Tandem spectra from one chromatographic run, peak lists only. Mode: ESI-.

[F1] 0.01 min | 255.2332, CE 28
63.8074:1
255.2332:100

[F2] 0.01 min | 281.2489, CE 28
281.1406:1
281.1771:1
281.2491:100
281.3243:1

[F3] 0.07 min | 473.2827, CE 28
170.9442:2
215.7763:3
300.9579:2
473.2833:100

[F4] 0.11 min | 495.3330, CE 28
59.9464:45
217.3289:100
300.9557:76

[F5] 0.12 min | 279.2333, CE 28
261.2234:1
279.2334:100

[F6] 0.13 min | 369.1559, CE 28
83.0319:67
102.9624:100
251.0417:66
276.1001:72

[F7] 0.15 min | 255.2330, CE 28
255.1270:1
255.1546:1
255.1665:1
255.1998:2
255.2333:100
255.2972:1

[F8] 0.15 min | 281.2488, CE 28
281.1374:1
281.1740:1
281.2490:100
281.3205:1

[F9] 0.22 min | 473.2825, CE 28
213.2275:4
213.2527:5
300.9536:2
376.4182:2
448.5379:2
473.2827:100

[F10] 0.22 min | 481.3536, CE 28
72.9742:42
152.8833:47
217.1816:64
288.1017:54
300.9616:100
306.1084:55

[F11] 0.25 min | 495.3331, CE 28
54.0734:51
57.6012:57
63.6120:54
71.2205:57
76.6360:58
106.2632:62
217.3323:100
241.8236:65
305.6371:65
432.4196:62

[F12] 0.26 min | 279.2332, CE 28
279.1199:1
279.1598:1
279.2335:100
279.3043:1

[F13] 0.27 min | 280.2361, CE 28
61.9881:1
70.0580:1
70.0618:1
71.0130:1
181.1237:1
195.1393:3
219.1367:1
227.9829:2
263.1277:1
280.2368:100

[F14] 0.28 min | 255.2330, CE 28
255.1259:1
255.1673:1
255.1999:3
255.2332:100
255.3155:1

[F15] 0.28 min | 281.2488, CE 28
281.1403:1
281.1771:1
281.2490:100
281.3238:1

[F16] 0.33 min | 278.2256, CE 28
61.9881:31
68.0101:21
71.0130:25
97.0300:27
176.1239:22
217.1912:28
221.1545:100
261.1133:40

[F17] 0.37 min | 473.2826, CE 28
214.1785:5
300.9630:3
341.2394:1
473.2829:100

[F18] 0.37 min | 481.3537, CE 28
54.4344:33
57.2455:36
69.3802:40
77.2368:35
156.5377:40
172.8028:38
213.3681:100
216.7201:40
300.9761:59
402.6253:44

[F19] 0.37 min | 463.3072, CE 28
57.3840:27
183.3643:33
217.1983:43
463.3053:100

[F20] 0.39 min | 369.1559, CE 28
66.9769:47
120.9087:52
217.2066:100
318.6611:52

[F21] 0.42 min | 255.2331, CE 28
255.1999:3
255.2332:100
255.2981:1
255.3107:1

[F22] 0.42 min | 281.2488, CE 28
280.0816:1
281.1378:1
281.1747:1
281.2492:100
281.3436:1

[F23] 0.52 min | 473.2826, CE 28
55.9770:2
99.9672:2
297.0982:2
300.9555:2
473.2834:100

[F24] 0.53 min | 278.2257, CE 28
59.0141:74
61.9882:74
64.0971:49
71.0128:57
163.0401:49
217.2069:84
221.1549:100

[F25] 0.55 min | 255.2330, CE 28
237.1484:1
255.2332:100

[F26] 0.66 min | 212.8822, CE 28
68.9949:7
112.9860:28
118.8955:56
141.8948:4
151.1129:4
168.8922:7
168.9897:100
169.0874:4
169.1235:4
212.8819:30

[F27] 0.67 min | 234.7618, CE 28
132.8682:19
134.8657:100
136.8632:47
234.7617:41

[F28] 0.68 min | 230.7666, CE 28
59.0141:5
132.8682:100
184.9511:12
230.7665:23

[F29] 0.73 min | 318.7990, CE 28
50.9754:7
51.9701:7
73.0287:8
75.9578:7
128.8785:91
166.8724:6
172.8686:100
217.2231:13
273.1347:11

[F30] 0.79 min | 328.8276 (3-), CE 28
87.0089:11
94.9176:22
112.9860:10
136.9100:20
138.9073:100
143.0713:13
180.8998:13
182.8967:81
217.2159:9
283.2639:6

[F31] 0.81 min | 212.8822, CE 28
68.9949:5
112.9860:16
118.8954:31
168.8917:4
168.9897:100
169.1236:4
212.8820:19

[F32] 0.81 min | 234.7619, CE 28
132.8682:20
134.8658:100
136.8631:47
217.2132:5
234.7614:34

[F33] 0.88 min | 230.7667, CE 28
59.0139:6
125.0976:3
125.8732:4
132.8682:100
184.9514:13
216.8956:4
230.7668:24

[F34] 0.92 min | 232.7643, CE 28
99.9262:4
116.9290:3
132.8682:76
134.8658:100
157.9316:5
175.9420:4
176.9421:4
187.9405:6
188.9428:4
232.7639:44

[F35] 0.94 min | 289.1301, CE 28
57.0348:63
59.0141:50
61.0829:35
87.0088:72
97.0659:55
112.9857:95
161.0265:32
217.2156:69
222.9075:44
289.1278:100

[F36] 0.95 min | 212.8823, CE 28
68.9948:4
112.9861:14
118.8954:27
168.8929:4
168.9897:100
169.0868:4
212.8820:15

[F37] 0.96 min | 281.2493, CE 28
70.0602:2
281.2489:100

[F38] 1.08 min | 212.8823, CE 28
112.9860:13
118.8955:25
168.8918:4
168.9897:100
169.0873:4
169.1237:3
212.8819:15

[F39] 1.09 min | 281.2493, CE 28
281.1409:3
281.1774:3
281.2154:4
281.2487:100

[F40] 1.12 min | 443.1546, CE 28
50.0121:6
68.9950:38
87.0090:8
94.1262:8
112.9861:100
198.7747:8
214.7815:20
243.9912:9

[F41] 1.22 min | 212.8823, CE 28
68.9949:3
112.9859:11
118.8954:17
168.9897:100
169.0874:4
169.1235:3
212.8822:10

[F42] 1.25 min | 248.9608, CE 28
112.9861:100
154.9740:7

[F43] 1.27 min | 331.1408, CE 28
59.0143:54
87.0092:84
89.0249:39
99.0454:68
104.0020:39
104.9298:73
148.9185:92
214.7689:100
300.9720:68
331.1375:55

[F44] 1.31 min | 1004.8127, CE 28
104.9540:5
112.9860:100
180.9733:18
248.9606:50
300.9397:6
300.9789:8
316.9490:39
384.9342:14
452.9197:11
520.9087:6

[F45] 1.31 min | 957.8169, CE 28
102.9567:17
112.9858:100
180.9727:15
238.9310:18
248.9611:42
300.9471:11
306.9186:19
316.9489:29
384.9345:9
452.9248:7

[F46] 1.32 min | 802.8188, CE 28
104.9543:15
112.9860:100
146.9393:16
180.9737:12
190.9289:34
248.9609:23
300.9804:17
316.9491:24
384.9359:8
394.8909:18

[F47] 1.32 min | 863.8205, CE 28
102.9570:21
112.9860:100
180.9737:11
215.8737:5
238.9317:13
248.9606:34
306.9204:9
316.9478:17
374.9058:8
384.9364:8

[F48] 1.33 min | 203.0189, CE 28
92.0258:4
135.0317:100

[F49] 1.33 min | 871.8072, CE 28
102.9571:13
112.9860:100
180.9732:15
190.9290:7
191.9945:9
238.9329:11
248.9605:30
300.9587:21
306.9203:12
316.9481:15

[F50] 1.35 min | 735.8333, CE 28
102.9571:24
112.9861:100
124.0074:16
180.9738:10
191.9947:24
248.9609:26
300.9464:14
300.9856:9
316.9467:19
384.9321:8

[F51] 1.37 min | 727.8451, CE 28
102.9573:18
112.9860:100
113.9892:6
180.9730:16
217.2336:5
238.9323:8
248.9612:22
300.9691:5
306.9178:7
316.9483:12

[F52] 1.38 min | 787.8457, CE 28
102.9572:30
112.9861:100
180.9742:8
216.1899:11
238.9325:12
248.9600:26
300.9718:8
306.9207:8
316.9489:18
384.9355:7

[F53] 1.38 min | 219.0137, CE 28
135.0315:7
151.0264:100

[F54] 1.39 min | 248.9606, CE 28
112.9860:100

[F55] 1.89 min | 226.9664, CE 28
57.0348:5
83.0499:6
112.9860:10
114.9888:8
130.9840:70
158.9789:100
165.1284:6
183.1025:6
183.1394:27
209.1187:9

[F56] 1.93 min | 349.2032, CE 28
93.0715:29
123.0820:100
129.0563:32
135.0817:55
187.1135:31
269.1903:36
287.2018:24
319.1925:57
331.1917:41
349.2057:56

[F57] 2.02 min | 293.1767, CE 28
71.0131:8
220.1472:31
221.1550:93
222.1585:4
236.1057:100
237.1100:4
249.1860:7
293.1766:32

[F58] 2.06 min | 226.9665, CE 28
57.0347:6
68.9948:5
112.9860:16
114.9889:7
130.9839:80
158.9789:100
183.1024:9
183.1391:8
209.1181:6
213.0846:7

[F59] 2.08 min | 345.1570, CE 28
57.0348:52
59.0143:37
87.0088:50
97.0662:26
112.9862:51
113.0609:32
199.8022:29
218.0248:34
299.1524:30
345.1561:100

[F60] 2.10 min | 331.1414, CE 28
59.0139:58
61.9881:54
87.0089:57
99.0452:71
112.9856:88
206.9200:39
212.8311:74
212.8556:100
300.9668:88
331.1389:86

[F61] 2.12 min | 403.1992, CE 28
57.0348:56
59.0139:39
61.9881:100
87.0086:58
97.0663:40
109.1393:32
112.9860:92
113.0610:52
174.0631:31
403.2041:41

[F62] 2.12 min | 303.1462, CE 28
57.0350:88
59.0140:100
73.0288:57
87.0089:84
97.0659:41
158.9788:42
216.2577:99
239.0910:48
257.1039:87
300.9781:50

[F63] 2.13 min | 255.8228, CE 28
219.8458:100
255.8226:5

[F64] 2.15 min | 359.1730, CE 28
57.0347:55
59.0142:79
61.9883:38
68.0096:34
87.0088:33
99.0456:47
100.9333:33
112.9860:100
313.1678:59
359.1750:60

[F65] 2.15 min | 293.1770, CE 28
71.0132:8
220.1472:29
221.1550:92
236.1057:100
237.1109:4
249.1859:6
293.1772:40

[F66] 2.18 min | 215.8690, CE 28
59.0142:3
125.8736:100
126.8814:4
157.8634:15
170.8715:3
171.1028:4
177.9032:10

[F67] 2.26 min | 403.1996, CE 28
57.0348:62
59.0140:42
61.9882:89
68.9946:32
87.0087:38
97.0662:67
99.0453:56
112.9860:81
215.9389:70
403.1959:100

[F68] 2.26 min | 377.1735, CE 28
50.8985:18
57.0348:27
61.9882:26
96.9008:17
188.9072:21
199.1342:100
216.2601:42
300.9586:32
320.2980:21
341.2391:28

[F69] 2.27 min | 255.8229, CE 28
219.8457:100
255.8223:5

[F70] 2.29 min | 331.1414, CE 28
57.0348:53
59.0141:91
87.0085:76
99.0455:98
112.9858:100
243.1796:33
279.7448:32
285.1713:36
293.1792:38
300.9539:48

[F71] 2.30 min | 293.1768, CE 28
71.0131:8
192.1161:5
193.1600:13
220.1471:31
221.1550:96
222.1575:3
236.1057:100
237.1099:4
249.1868:5
293.1768:36

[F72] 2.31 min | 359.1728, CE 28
57.0351:48
59.0142:74
87.0090:61
112.9857:81
160.8047:33
160.9681:45
214.7646:100
300.9727:48
313.1675:33
359.1731:51

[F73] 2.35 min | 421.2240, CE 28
57.0345:32
61.9881:100
112.9858:89
120.9081:35
150.1148:29
158.9792:40
217.2736:55

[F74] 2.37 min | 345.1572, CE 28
57.0347:37
59.0142:57
61.9883:25
68.9950:29
87.0090:56
112.9859:44
152.0970:27
217.7447:37
299.1531:39
345.1543:100

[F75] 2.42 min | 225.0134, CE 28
68.9949:38
87.0088:3
99.9263:5
112.9860:100
137.0975:5
141.9125:3
181.1231:4
207.1033:3

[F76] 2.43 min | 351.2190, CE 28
59.0142:32
61.9883:41
99.0455:23
195.1392:27
216.9061:27
216.9256:35
300.9746:24
333.2071:23
351.2210:100

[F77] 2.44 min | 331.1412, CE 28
57.0348:63
59.0141:93
87.0087:81
99.0454:63
112.9858:100
113.0609:51
171.1438:37
217.2758:75
222.7408:38
227.7957:45

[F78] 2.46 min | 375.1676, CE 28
57.0347:58
61.9881:99
87.0088:80
97.0663:66
101.0634:43
143.0716:74
168.8782:43
217.2646:55
300.9666:51
329.1595:100

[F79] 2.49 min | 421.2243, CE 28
55.0814:13
57.0346:16
61.9881:36
61.9914:15
68.9948:43
87.8888:12
112.9859:100
209.1046:14
212.9972:65
300.9573:32

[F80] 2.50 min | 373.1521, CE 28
57.0347:32
59.0142:65
68.9951:37
73.0289:35
87.0085:53
99.0457:37
112.9861:100
151.0782:34
217.2726:61
300.9678:38

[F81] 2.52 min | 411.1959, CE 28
57.0348:35
61.9882:41
99.9259:50
112.9859:78
116.9287:53
160.9751:36
214.1468:100
274.9569:32
405.2094:34

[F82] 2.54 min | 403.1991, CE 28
57.0347:50
59.0141:33
61.9882:75
68.9948:37
87.0086:36
112.9859:100
192.9000:30
216.2712:42
403.1979:68

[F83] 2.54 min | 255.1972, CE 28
57.0348:2
87.0088:2
211.1696:2
217.2661:2
219.8457:46
255.1964:100

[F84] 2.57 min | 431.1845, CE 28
57.0346:26
59.0141:30
61.9881:64
68.9946:32
112.9857:55
158.9775:32
300.9488:47
355.1696:30
385.1802:55
431.1792:100

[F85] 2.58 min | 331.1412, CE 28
57.0349:40
59.0141:60
87.0091:58
99.0453:70
112.9859:87
113.9639:35
162.9333:36
215.1659:100
267.1233:39
300.9647:55

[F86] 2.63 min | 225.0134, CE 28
68.9949:32
112.9860:100
181.0877:3
181.1241:4
181.1598:7
213.7732:3
213.7975:6

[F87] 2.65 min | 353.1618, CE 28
59.0141:47
99.0450:52
99.9259:55
126.1055:51
180.0787:62
217.0818:59
221.1535:76
263.1653:82
309.2451:100
353.1616:81

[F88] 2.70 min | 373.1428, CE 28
57.0348:71
59.0142:49
61.9878:50
87.0085:89
95.0507:54
99.0451:59
112.9858:97
247.1704:93
280.9474:48
373.1429:100

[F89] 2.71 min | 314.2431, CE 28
59.0141:7
87.0092:4
99.9263:6
112.9861:11
183.1394:5
184.1431:7
213.7656:10
268.2367:13
300.9610:8
314.2428:100

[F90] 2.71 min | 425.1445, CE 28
57.0348:7
61.9878:8
68.9950:25
87.0088:5
99.9255:6
100.9343:5
112.9860:100
158.9789:10
195.0601:5
300.9581:6

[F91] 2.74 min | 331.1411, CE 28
57.0348:47
59.0140:76
87.0089:81
99.0452:54
112.9859:100
166.1711:30
217.1599:52
300.9577:64
331.1394:50

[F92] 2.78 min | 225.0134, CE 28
68.9949:33
112.9860:100
137.0972:4
181.1234:4
181.1607:3
207.1022:4
214.8888:3

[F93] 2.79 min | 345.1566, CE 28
57.0349:26
59.0141:23
71.0129:22
87.0087:72
97.0660:29
99.0455:33
109.0810:21
112.9858:38
218.0269:25
345.1555:100

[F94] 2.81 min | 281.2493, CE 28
281.1422:3
281.1763:4
281.2147:4
281.2488:100

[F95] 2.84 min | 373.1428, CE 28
57.0347:45
61.9881:49
68.9950:73
87.0091:44
112.9860:100
121.0662:68
162.0683:48
247.1686:52
327.1459:56
373.1434:64

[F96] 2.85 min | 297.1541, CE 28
59.0141:4
66.9772:2
77.9650:4
111.1391:2
160.9750:3
183.0124:4
215.9044:5
253.2171:3
279.2325:3
297.1541:100

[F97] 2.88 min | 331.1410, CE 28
59.0141:67
63.9549:33
87.0089:53
99.0453:57
112.9860:100
115.9212:41
179.8277:33
285.1341:41
300.9610:35
331.1393:43

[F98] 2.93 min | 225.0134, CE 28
68.9948:31
112.9860:100
137.0979:3
181.1246:3
181.1598:3

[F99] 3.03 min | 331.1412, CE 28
57.0347:42
59.0140:52
62.0250:37
68.9948:49
75.0082:35
87.0087:73
99.0454:54
112.9859:100
285.1361:43
331.1393:86

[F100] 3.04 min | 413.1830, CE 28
57.0349:29
59.0141:33
68.9947:33
111.0812:48
112.9858:100
116.9284:41
178.8008:30
300.9776:37
363.2798:29
413.1844:31

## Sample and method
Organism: Mus musculus
Instrument: Thermo Q Exactive HF hybrid Orbitrap
Medium: standard chow diet
Material: liver
Study: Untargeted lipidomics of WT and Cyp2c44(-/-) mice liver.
